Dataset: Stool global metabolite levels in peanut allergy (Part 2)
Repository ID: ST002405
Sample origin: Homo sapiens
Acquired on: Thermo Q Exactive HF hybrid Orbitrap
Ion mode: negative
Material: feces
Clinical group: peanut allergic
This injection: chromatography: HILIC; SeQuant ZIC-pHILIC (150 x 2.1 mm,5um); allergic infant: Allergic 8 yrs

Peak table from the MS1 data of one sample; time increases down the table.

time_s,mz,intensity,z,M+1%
319,98.0235,8.7e4,-,-
319,261.0879,8.4e4,-,-
319,115.0390,6.3e4,-,-
319,77.9454,4.4e4,-,-
319,225.1354,4.3e4,-,-
319,114.9354,4.2e4,-,-
319,121.7895,4.1e4,-,-
319,126.0552,3.8e4,-,-
319,77.7587,3.7e4,-,-
319,183.1018,3.5e4,-,-
319,77.7477,3.4e4,-,-
320,247.1547,1.5e5,-,-
320,114.0551,1.4e5,-,-
320,161.0812,9.0e4,-,-
320,222.0877,8.9e4,-,-
320,143.0340,8.7e4,-,-
320,169.7703,8.6e4,-,-
320,298.1324,8.4e4,-,-
320,169.0977,4.6e4,-,-
320,315.1087,4.3e4,-,-
320,77.4263,3.4e4,-,-
320,274.1295,3.3e4,-,-
321,138.0554,1.5e5,-,-
321,96.9686,1.4e5,-,-
321,157.1227,1.2e5,-,-
321,482.2879,1.2e5,-,-
321,185.0450,1.1e5,-,-
321,135.0443,1.0e5,-,-
321,224.0560,9.7e4,-,-
321,107.8824,8.3e4,-,-
321,205.0709,8.3e4,-,-
321,343.2122,8.1e4,-,-
321,285.0616,8.0e4,-,-
321,121.7879,7.3e4,-,-
321,144.0448,6.8e4,-,-
321,329.1835,6.3e4,-,-
321,77.9448,5.7e4,-,-
321,184.4844,4.3e4,-,-
321,341.0854,3.7e4,-,-
321,77.8147,3.4e4,-,-
322,172.6114,1.6e5,-,-
322,133.9908,1.3e5,-,-
322,144.0659,1.1e5,-,-
322,157.0500,8.2e4,-,-
322,73.0283,7.7e4,-,-
322,247.0819,7.7e4,-,-
322,194.0331,7.7e4,-,-
322,175.0971,3.7e4,-,-
324,251.0769,1.9e5,-,-
324,234.6107,1.6e5,2,16
324,175.0240,1.3e5,-,-
324,187.0369,1.3e5,-,-
324,193.5366,1.3e5,-,-
324,115.0753,1.0e5,-,-
324,470.2290,1.0e5,-,-
324,256.1187,9.9e4,-,-
324,201.1125,8.5e4,-,-
324,114.9353,7.3e4,-,-
324,89.0509,5.4e4,-,-
325,133.9911,1.3e5,-,-
325,214.1079,9.3e4,-,-
325,147.0652,9.3e4,-,-
325,235.0818,7.8e4,-,-
325,164.5528,7.4e4,-,-
325,294.0983,7.2e4,-,-
325,193.0174,6.9e4,-,-
325,232.1379,6.7e4,-,-
325,103.9979,6.7e4,-,-
325,228.0330,6.5e4,-,-
325,203.1284,6.0e4,-,-
325,140.0708,4.4e4,-,-
327,146.0604,1.7e5,-,-
327,212.0559,9.5e4,-,-
327,129.0548,8.8e4,-,-
327,180.0657,5.8e4,-,-
327,99.0442,5.7e4,-,-
327,106.0396,5.5e4,-,-
327,227.1393,5.1e4,-,-
327,80.0106,4.6e4,-,-
327,245.1390,4.5e4,-,-
327,271.1552,4.2e4,-,-
327,107.8851,4.0e4,-,-
328,190.0970,8.9e4,-,-
328,135.0443,8.9e4,-,-
328,255.1599,7.2e4,-,-
328,431.1192,6.0e4,-,-
328,90.9702,5.9e4,-,-
328,243.1234,5.6e4,-,-
328,164.0345,5.4e4,-,-
328,192.0545,5.4e4,-,-
328,139.0029,5.1e4,-,-
328,281.1029,4.9e4,-,-
328,92.0203,4.7e4,-,-
328,239.0918,4.4e4,-,-
328,361.1292,4.3e4,-,-
329,217.0713,1.3e5,-,-
329,239.1283,1.2e5,-,-
329,167.0342,1.1e5,-,-
329,270.0984,8.5e4,-,-
329,288.1564,8.2e4,-,-
